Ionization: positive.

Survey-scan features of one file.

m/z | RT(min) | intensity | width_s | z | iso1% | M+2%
511.409 | 16.26 | 5.5e1 | 5 | - | - | -
352.306 | 16.26 | 4.9e1 | 14 | - | - | -
647.635 | 16.26 | 4.7e1 | 5 | - | - | -
652.681 | 16.26 | 3.9e1 | 4 | - | - | -
251.187 | 16.26 | 3.4e1 | 3 | - | - | -
565.550 | 16.27 | 1.1e2 | 6 | - | - | -
539.526 | 16.27 | 9.1e1 | 5 | - | - | -
464.409 | 16.27 | 8.5e1 | 7 | - | - | -
674.650 | 16.27 | 5.8e1 | 8 | - | - | -
704.532 | 16.27 | 3.3e1 | 3 | - | - | -
717.576 | 16.27 | 3.2e1 | 4 | - | - | -
615.499 | 16.28 | 1.1e2 | 6 | - | - | -
557.455 | 16.28 | 9.7e1 | 8 | - | - | -
622.622 | 16.28 | 9.4e1 | 11 | - | - | -
593.579 | 16.28 | 9.0e1 | 6 | - | - | -
543.447 | 16.28 | 9.0e1 | 19 | - | - | -
273.169 | 16.28 | 8.4e1 | 4 | - | - | -
589.538 | 16.28 | 8.2e1 | 4 | - | - | -
616.473 | 16.28 | 7.7e1 | 5 | - | - | -
516.442 | 16.28 | 7.3e1 | 11 | - | - | -
488.400 | 16.28 | 6.9e1 | 8 | - | - | -
467.431 | 16.28 | 6.8e1 | 4 | - | - | -
448.376 | 16.28 | 6.3e1 | 4 | - | - | -
429.321 | 16.28 | 6.2e1 | 8 | - | - | -
409.353 | 16.28 | 5.5e1 | 4 | - | - | -
716.553 | 16.28 | 5.4e1 | 7 | - | - | -
619.612 | 16.28 | 4.2e1 | 5 | - | - | -
395.346 | 16.28 | 3.3e1 | 9 | - | - | -
608.603 | 16.29 | 1.1e2 | 2 | - | - | -
563.523 | 16.29 | 1.1e2 | 20 | - | - | -
441.370 | 16.29 | 1.1e2 | 4 | - | - | -
579.565 | 16.29 | 9.6e1 | 9 | - | - | -
648.640 | 16.29 | 9.1e1 | 15 | - | - | -
475.394 | 16.29 | 8.1e1 | 12 | - | - | -
495.462 | 16.29 | 7.4e1 | 6 | - | - | -
182.969 | 16.29 | 7.0e1 | 5 | - | - | -
498.506 | 16.29 | 6.8e1 | 5 | - | - | -
685.559 | 16.29 | 6.5e1 | 5 | - | - | -
313.237 | 16.29 | 5.9e1 | 15 | - | - | -
641.541 | 16.29 | 5.7e1 | 3 | - | - | -
638.662 | 16.29 | 5.7e1 | 5 | - | - | -
547.405 | 16.29 | 5.3e1 | 6 | - | - | -
654.605 | 16.29 | 5.2e1 | 4 | - | - | -
638.555 | 16.29 | 5.1e1 | 4 | - | - | -
644.216 | 16.29 | 4.7e1 | 3 | - | - | -
665.676 | 16.29 | 3.5e1 | 8 | - | - | -
706.727 | 16.29 | 3.1e1 | 10 | - | - | -
510.502 | 16.30 | 1.1e2 | 7 | - | - | -
366.321 | 16.30 | 1.1e2 | 18 | - | - | -
628.545 | 16.30 | 1.0e2 | 4 | - | - | -
523.487 | 16.30 | 9.4e1 | 5 | - | - | -
408.367 | 16.30 | 8.7e1 | 6 | - | - | -
644.608 | 16.30 | 8.0e1 | 22 | - | - | -
411.360 | 16.30 | 7.5e1 | 22 | - | - | -
182.974 | 16.30 | 7.0e1 | 5 | - | - | -
497.478 | 16.30 | 6.6e1 | 4 | - | - | -
668.587 | 16.30 | 5.5e1 | 4 | - | - | -
569.484 | 16.30 | 5.4e1 | 3 | - | - | -
643.222 | 16.30 | 5.2e1 | 3 | - | - | -
402.294 | 16.30 | 4.9e1 | 17 | - | - | -
788.600 | 16.30 | 3.3e1 | 4 | - | - | -
480.442 | 16.30 | 1.2e2 | 4 | - | - | -
702.548 | 16.30 | 1.1e2 | 18 | - | - | -
537.513 | 16.30 | 1.1e2 | 4 | - | - | -
380.325 | 16.30 | 9.5e1 | 45 | - | - | -
519.458 | 16.30 | 9.2e1 | 8 | - | - | -
499.406 | 16.30 | 8.7e1 | 14 | - | - | -
559.491 | 16.30 | 7.9e1 | 12 | - | - | -
642.218 | 16.30 | 7.0e1 | 4 | - | - | -
371.106 | 16.30 | 6.4e1 | 3 | - | - | -
365.293 | 16.30 | 5.8e1 | 3 | - | - | -
434.371 | 16.30 | 5.8e1 | 10 | - | - | -
1008.749 | 16.30 | 3.9e1 | 4 | - | - | -
611.177 | 16.30 | 3.5e1 | 4 | - | - | -
452.404 | 16.31 | 1.1e2 | 10 | - | - | -
521.471 | 16.31 | 9.4e1 | 6 | - | - | -
499.397 | 16.31 | 8.7e1 | 6 | - | - | -
544.476 | 16.31 | 7.6e1 | 6 | - | - | -
354.293 | 16.31 | 5.8e1 | 6 | - | - | -
554.441 | 16.31 | 5.1e1 | 4 | - | - | -
412.382 | 16.31 | 5.1e1 | 6 | - | - | -
669.553 | 16.31 | 4.9e1 | 4 | - | - | -
407.340 | 16.31 | 4.7e1 | 3 | - | - | -
458.358 | 16.31 | 4.3e1 | 6 | - | - | -
431.337 | 16.31 | 4.1e1 | 4 | - | - | -
499.508 | 16.31 | 3.3e1 | 12 | - | - | -
170.096 | 16.31 | 3.1e1 | 7 | - | - | -
616.579 | 16.32 | 9.6e1 | 9 | - | - | -
451.390 | 16.32 | 8.6e1 | 8 | - | - | -
433.348 | 16.32 | 6.9e1 | 6 | - | - | -
533.488 | 16.32 | 6.9e1 | 4 | - | - | -
355.291 | 16.32 | 6.3e1 | 14 | - | - | -
381.330 | 16.32 | 4.1e1 | 4 | - | - | -
651.666 | 16.32 | 3.7e1 | 2 | - | - | -
413.285 | 16.32 | 3.6e1 | 4 | - | - | -
568.573 | 16.33 | 1.2e2 | 7 | - | - | -
602.558 | 16.33 | 1.1e2 | 11 | - | - | -
608.614 | 16.33 | 1.1e2 | 2 | - | - | -
574.534 | 16.33 | 1.0e2 | 5 | - | - | -
656.560 | 16.33 | 1.0e2 | 5 | - | - | -
408.359 | 16.33 | 8.8e1 | 10 | - | - | -
439.393 | 16.33 | 7.8e1 | 6 | - | - | -
626.549 | 16.33 | 7.7e1 | 4 | - | - | -
393.318 | 16.33 | 5.2e1 | 8 | - | - | -
747.585 | 16.33 | 5.0e1 | 5 | - | - | -
758.594 | 16.33 | 4.2e1 | 3 | - | - | -
760.584 | 16.33 | 3.4e1 | 8 | - | - | -
379.305 | 16.34 | 1.1e2 | 28 | - | - | -
537.510 | 16.34 | 1.0e2 | 5 | - | - | -
513.404 | 16.34 | 1.0e2 | 4 | - | - | -
506.457 | 16.34 | 9.6e1 | 4 | - | - | -
435.368 | 16.34 | 9.1e1 | 14 | - | - | -
492.445 | 16.34 | 8.8e1 | 13 | - | - | -
584.501 | 16.34 | 8.6e1 | 9 | - | - | -
586.531 | 16.34 | 8.2e1 | 4 | - | - | -
474.395 | 16.34 | 6.0e1 | 4 | - | - | -
489.340 | 16.34 | 5.9e1 | 4 | - | - | -
381.320 | 16.34 | 3.9e1 | 5 | - | - | -
582.598 | 16.35 | 1.1e2 | 9 | - | - | -
620.611 | 16.35 | 1.1e2 | 10 | - | - | -
560.518 | 16.35 | 1.1e2 | 5 | - | - | -
411.358 | 16.35 | 7.7e1 | 6 | - | - | -
575.531 | 16.35 | 6.5e1 | 4 | - | - | -
583.496 | 16.35 | 6.1e1 | 8 | - | - | -
349.288 | 16.35 | 6.0e1 | 10 | - | - | -
420.353 | 16.35 | 5.7e1 | 14 | - | - | -
688.531 | 16.35 | 4.5e1 | 8 | - | - | -
595.506 | 16.35 | 4.0e1 | 5 | - | - | -
666.695 | 16.35 | 3.8e1 | 2 | - | - | -
623.525 | 16.35 | 3.7e1 | 4 | - | - | -
423.360 | 16.35 | 1.0e2 | 3 | - | - | -
565.550 | 16.35 | 9.6e1 | 6 | - | - | -
476.412 | 16.35 | 8.9e1 | 4 | - | - | -
599.503 | 16.35 | 8.2e1 | 6 | - | - | -
411.365 | 16.35 | 8.2e1 | 9 | - | - | -
575.432 | 16.35 | 6.1e1 | 5 | - | - | -
368.311 | 16.35 | 6.0e1 | 7 | - | - | -
630.480 | 16.35 | 5.6e1 | 5 | - | - | -
389.286 | 16.35 | 4.3e1 | 5 | - | - | -
102.092 | 16.35 | 3.9e1 | 5 | - | - | -
978.752 | 16.35 | 3.2e1 | 3 | - | - | -
534.490 | 16.36 | 1.2e2 | 5 | - | - | -
535.481 | 16.36 | 1.1e2 | 4 | - | - | -
634.623 | 16.36 | 9.5e1 | 16 | - | - | -
462.400 | 16.36 | 8.8e1 | 20 | - | - | -
598.522 | 16.36 | 8.8e1 | 5 | - | - | -
461.383 | 16.36 | 8.3e1 | 13 | - | - | -
511.410 | 16.36 | 6.5e1 | 4 | - | - | -
371.280 | 16.36 | 6.4e1 | 8 | - | - | -
431.328 | 16.36 | 4.6e1 | 5 | - | - | -
430.331 | 16.36 | 3.8e1 | 4 | - | - | -
804.615 | 16.36 | 3.3e1 | 10 | - | - | -
604.584 | 16.37 | 1.1e2 | 4 | - | - | -
496.482 | 16.37 | 1.1e2 | 7 | - | - | -
612.532 | 16.37 | 1.0e2 | 5 | - | - | -
587.500 | 16.37 | 1.0e2 | 3 | - | - | -
447.356 | 16.37 | 1.0e2 | 5 | - | - | -
632.607 | 16.37 | 9.9e1 | 11 | - | - | -
492.436 | 16.37 | 7.9e1 | 5 | - | - | -
969.685 | 16.37 | 7.7e1 | 6 | - | - | -
539.532 | 16.37 | 7.3e1 | 13 | - | - | -
964.720 | 16.37 | 6.6e1 | 7 | 1 | 66 | -
555.564 | 16.37 | 5.1e1 | 4 | - | - | -
751.516 | 16.37 | 4.2e1 | 6 | - | - | -
520.479 | 16.38 | 1.1e2 | 18 | - | - | -
925.656 | 16.38 | 9.9e1 | 9 | 1 | 69 | -
714.569 | 16.38 | 5.6e1 | 5 | - | - | -
457.346 | 16.38 | 5.5e1 | 4 | - | - | -
588.540 | 16.39 | 1.1e2 | 16 | - | - | -
505.448 | 16.39 | 9.2e1 | 10 | - | - | -
585.493 | 16.39 | 7.9e1 | 5 | - | - | -
703.545 | 16.39 | 7.4e1 | 6 | - | - | -
660.642 | 16.39 | 7.3e1 | 7 | - | - | -
367.315 | 16.39 | 5.8e1 | 4 | - | - | -
607.509 | 16.39 | 5.1e1 | 5 | - | - | -
615.510 | 16.40 | 1.2e2 | 8 | - | - | -
449.379 | 16.40 | 9.9e1 | 10 | - | - | -
540.445 | 16.40 | 7.6e1 | 5 | - | - | -
579.566 | 16.40 | 7.5e1 | 4 | - | - | -
394.340 | 16.40 | 7.5e1 | 2 | - | - | -
595.600 | 16.40 | 6.4e1 | 8 | - | - | -
701.581 | 16.40 | 6.3e1 | 4 | - | - | -
382.341 | 16.40 | 5.0e1 | 14 | - | - | -
470.466 | 16.40 | 4.5e1 | 3 | - | - | -
359.248 | 16.40 | 4.0e1 | 7 | - | - | -
341.282 | 16.40 | 3.7e1 | 6 | - | - | -
684.200 | 16.40 | 3.2e1 | 5 | - | - | -
536.175 | 16.40 | 3.1e1 | 5 | - | - | -
452.412 | 16.41 | 1.1e2 | 6 | - | - | -
447.362 | 16.41 | 1.0e2 | 7 | - | - | -
437.382 | 16.41 | 9.3e1 | 16 | - | - | -
596.608 | 16.41 | 9.0e1 | 14 | - | - | -
495.460 | 16.41 | 7.5e1 | 12 | - | - | -
626.569 | 16.41 | 7.4e1 | 4 | - | - | -
457.353 | 16.41 | 5.6e1 | 4 | - | - | -
409.356 | 16.41 | 5.3e1 | 6 | - | - | -
369.320 | 16.41 | 4.3e1 | 13 | - | - | -
484.495 | 16.41 | 3.5e1 | 6 | - | - | -
523.493 | 16.41 | 1.1e2 | 5 | - | - | -
551.528 | 16.41 | 1.1e2 | 6 | - | - | -
